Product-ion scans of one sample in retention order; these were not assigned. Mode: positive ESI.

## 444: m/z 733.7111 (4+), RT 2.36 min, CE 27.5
major (>30%): 203.6006 223.8840 282.0007 307.2661 308.2666 308.5432 309.2791 361.6266 671.5562 1709.3663 2029.1565 2178.7012 2270.2976.

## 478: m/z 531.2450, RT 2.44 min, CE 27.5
major (>30%): 91.9490 104.1074 146.9820 184.0741 531.2509. moderate (10-30%): 140.0966 325.1073 407.2607 422.7288.

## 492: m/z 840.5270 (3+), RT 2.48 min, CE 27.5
major (>30%): 177.1124 307.2644 309.2792. moderate (10-30%): 184.0737 196.3993 219.1209 239.1490 243.1250 283.1758 308.2675 310.2821 327.2044 371.2257 483.7957 494.3283 495.3347 506.9192 1076.3140 1267.6702.

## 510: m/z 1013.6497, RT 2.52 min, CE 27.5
major (>30%): 184.0739. moderate (10-30%): 104.1073 494.3254. minor (<10%): 86.0966 91.9494 125.0001 476.3145 502.3286 520.3404.

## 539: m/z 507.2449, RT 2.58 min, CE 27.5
major (>30%): 91.9500 146.9820 507.2493. moderate (10-30%): 184.0740. minor (<10%): 51.9149 58.9993 212.8949 287.0985.

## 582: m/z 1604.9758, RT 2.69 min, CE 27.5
major (>30%): 483.2495 507.2490 542.3218. moderate (10-30%): 566.3240. minor (<10%): 144.8596 146.9816 325.7433 383.2543 602.4099.

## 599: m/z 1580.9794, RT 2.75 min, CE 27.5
major (>30%): 483.2497 542.3238. moderate (10-30%): 484.2537 543.3266. minor (<10%): 139.8109 146.9816 174.3346 190.2345 203.7534 206.1602 337.2752 534.3610 710.2462 833.7568 943.2605 990.3657 1061.6581.

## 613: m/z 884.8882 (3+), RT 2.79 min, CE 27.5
major (>30%): 309.2794. moderate (10-30%): 310.2822. minor (<10%): 195.1231 199.0965 201.1124 209.7096 221.1390 239.1498 243.1226 283.1758 283.2634 287.1505 303.9588 307.2654 327.2019 331.1766 353.3054 371.2286 375.2026 415.2523 419.2289 459.2810 463.2516 473.8194 1429.4642 1450.6382.

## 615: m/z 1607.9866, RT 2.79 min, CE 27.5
major (>30%): 483.2509 542.3239 543.3328. moderate (10-30%): 122.1304 124.3206 146.9816 150.8407 164.5781 187.0083 226.1480 226.2366 509.2730 568.3423.

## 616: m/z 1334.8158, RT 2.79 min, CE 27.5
major (>30%): 104.1072 483.2474 542.3204. moderate (10-30%): 135.9043 143.8674 250.1229 400.1434 484.2516 509.2682 854.5886. minor (<10%): 163.9472 265.2776.

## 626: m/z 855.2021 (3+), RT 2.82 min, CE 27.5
major (>30%): 309.2794. moderate (10-30%): 177.1127 310.2827. minor (<10%): 181.0861 195.1229 199.0968 219.1230 221.1390 239.1495 243.1230 269.1380 275.1509 283.1769 283.2644 287.1497 307.2641 313.1638 327.2019 331.1760 341.0946 371.2298 415.2552 419.2279 459.2887 503.3144 547.3363 550.0079 648.0040 1416.5331.

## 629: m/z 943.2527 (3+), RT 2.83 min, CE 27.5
major (>30%): 309.2793. minor (<10%): 195.1226 213.2827 221.1404 243.1214 281.0874 283.1771 307.2657 309.3141 310.2838 327.2049 331.1763 371.2296 375.2061 383.8085 407.9119 415.2562 459.2836 554.7155 1530.4923.

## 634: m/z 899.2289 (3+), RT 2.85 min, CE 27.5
major (>30%): 309.2795. moderate (10-30%): 310.2833. minor (<10%): 195.1232 199.0968 210.0973 221.1392 239.1490 239.9601 243.1239 283.1761 283.2636 287.1498 307.2631 309.2515 327.2021 331.1781 371.2293 375.2035 415.2560 419.2284 459.2806 463.2575 547.3390 551.3101 2482.6138.

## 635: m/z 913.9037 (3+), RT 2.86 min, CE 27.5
major (>30%): 309.2794. moderate (10-30%): 307.2635. minor (<10%): 195.1227 199.0969 202.2664 219.1245 221.1389 225.1129 239.1493 243.1235 265.2529 267.1781 269.1386 283.1754 287.1490 308.2676 309.1532 309.1891 309.2502 310.2829 327.2024 331.1765 341.5125 353.3045 371.2284 375.2019 415.2545 419.2290 449.4949 462.0433 463.2560 507.2833 546.3572 547.3553 591.3558 2317.4402.

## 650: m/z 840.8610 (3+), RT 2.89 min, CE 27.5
major (>30%): 309.2795. moderate (10-30%): 177.1127 310.2822. minor (<10%): 175.0965 178.1160 179.9686 184.0740 188.0201 195.1229 199.0972 221.1388 225.1120 239.1485 243.1230 253.2088 265.2528 283.1764 283.2643 287.1508 307.2638 327.2028 331.1768 371.2316 375.2039 415.2526 419.2289 459.2826 463.2524 496.3455 507.2793 595.3358 1010.7136.

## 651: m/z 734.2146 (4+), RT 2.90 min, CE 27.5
major (>30%): 309.2795. moderate (10-30%): 310.2830. minor (<10%): 206.5600 221.1382 224.1415 239.1501 242.7692 265.2539 283.1766 283.2655 331.1740 375.2036 415.2523 463.2567 551.0895 1534.6642.

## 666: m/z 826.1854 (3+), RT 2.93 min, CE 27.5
major (>30%): 309.2794. moderate (10-30%): 177.1126 307.2637 310.2822. minor (<10%): 175.0965 176.5415 178.1159 183.8548 184.0748 195.1227 199.0965 221.1382 232.1719 238.0070 239.1496 241.1039 243.1227 265.2529 269.1373 283.1751 283.2639 287.1501 289.2528 308.2679 309.1948 309.2515 327.2026 331.1758 371.2297 375.2024 411.2196 415.2545 419.2272 459.2814 463.2563 688.6702.

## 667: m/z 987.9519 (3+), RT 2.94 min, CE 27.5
major (>30%): 309.2794. moderate (10-30%): 310.2827. minor (<10%): 221.1390 241.2913 245.0796 283.1758 321.3554 327.2012 375.2016 415.2533 446.4468 1070.4095 1245.3945 1435.5369.

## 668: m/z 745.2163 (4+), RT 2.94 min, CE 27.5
major (>30%): 309.2794. moderate (10-30%): 310.2841. minor (<10%): 219.1245 221.1386 239.1491 243.1227 265.2538 283.1754 283.2637 318.2104 327.2031 353.3033 371.2273 375.2022 385.5635 426.8483 459.2779 463.2561 553.9690 799.2721.

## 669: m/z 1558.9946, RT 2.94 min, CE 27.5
major (>30%): 146.9821 459.2492 509.2668 518.3233 568.3386. moderate (10-30%): 313.2746. minor (<10%): 121.5664 126.6758 141.4578 620.9485 649.8010 910.3027 1071.3829 1081.6877.

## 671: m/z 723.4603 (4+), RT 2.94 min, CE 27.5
major (>30%): 309.2793. moderate (10-30%): 310.2827. minor (<10%): 217.0625 221.1377 239.1506 241.1375 272.8081 283.1752 283.2635 287.1501 327.2015 371.2293 387.8879 419.2285 448.3211 490.2829 507.2834 835.4836 1196.5308 1262.8613.

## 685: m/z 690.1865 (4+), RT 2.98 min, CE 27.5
major (>30%): 309.2791. moderate (10-30%): 283.2650 310.2823 373.9174 573.0236 877.0332 1964.0796 2284.3621. minor (<10%): 196.3580 228.3894 238.9263 285.8531.

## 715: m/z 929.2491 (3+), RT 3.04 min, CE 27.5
major (>30%): 309.2796. moderate (10-30%): 310.2830. minor (<10%): 195.1231 199.0969 219.1229 221.1388 225.1112 239.1492 243.1235 269.1400 283.1759 287.1493 309.2281 309.3313 311.2864 327.2027 331.1765 335.2980 353.3062 371.2294 375.2042 415.2547 419.2302 451.3623 459.2852 463.2532 507.2817 1134.1460 1869.1033.

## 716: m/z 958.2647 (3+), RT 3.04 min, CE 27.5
major (>30%): 309.2796. moderate (10-30%): 310.2829. minor (<10%): 199.0977 221.1393 239.1495 243.1221 266.1407 281.3999 283.1760 287.1493 307.2647 308.2684 327.2029 331.1735 339.2540 353.3033 371.2298 375.2050 415.2566 419.2292 459.2766 463.2552 493.4980 501.0765 507.2794 551.3077 740.4645 830.5782 1195.1927 1418.6620 1714.4849.

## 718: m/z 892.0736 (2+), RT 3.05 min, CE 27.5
major (>30%): 133.0864 307.2642. moderate (10-30%): 131.0704 177.1128 283.2639 308.2677 309.2791. minor (<10%): 128.0452 131.0870 131.5982 134.0895 137.0601 137.1329 148.0607 151.1485 155.0706 175.0965 183.1906 192.8876 203.5034 205.2147 221.1393 239.1506 243.1241 245.2266 265.7827 283.1747 326.6263 356.5390 371.2290 419.2275 589.3375.

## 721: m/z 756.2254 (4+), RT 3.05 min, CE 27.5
major (>30%): 309.2798. moderate (10-30%): 310.2834. minor (<10%): 221.1389 239.1488 243.9672 283.1755 309.2445 313.1653 322.7538 327.2023 331.1761 350.2990 371.2298 380.1476 392.8957 419.2306 444.5479 454.7446 831.1047 1804.7836 2105.8694.

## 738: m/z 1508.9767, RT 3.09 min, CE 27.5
major (>30%): 104.1073 459.2494 518.3233. minor (<10%): 146.9823 198.0896 313.2747 510.3547 518.3870 1013.6514.

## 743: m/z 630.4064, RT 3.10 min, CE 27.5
major (>30%): 89.0599 91.9533 133.0869. moderate (10-30%): 65.9735 81.9165 124.0357 170.2079 309.2792 399.9122.

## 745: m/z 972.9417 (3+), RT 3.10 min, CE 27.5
major (>30%): 309.2795. moderate (10-30%): 310.2831. minor (<10%): 203.6928 269.1387 283.1745 327.2022 348.0832 507.2872 778.2186 945.9912 2050.0237.

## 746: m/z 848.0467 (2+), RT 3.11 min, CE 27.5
major (>30%): 133.0863 307.2636. moderate (10-30%): 177.1123 283.2643 308.2677 309.2805. minor (<10%): 123.1163 131.0707 134.0893 135.1171 135.1865 137.0604 147.1177 155.0716 168.0908 175.0964 199.3483 239.1506 255.5848 287.1505 307.2969 375.2018 418.1566 419.2290 541.3830 579.5975.

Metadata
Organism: Mus musculus
MS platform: Thermo Q Exactive Orbitrap
Medium: linoleic acid-enriched diet
Material: blood plasma
Treatment: vehicle
This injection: diet: LA; chromatography: Reversed phase; Thermo Acclaim C30 (150 x 2.1mm,3um)
Study: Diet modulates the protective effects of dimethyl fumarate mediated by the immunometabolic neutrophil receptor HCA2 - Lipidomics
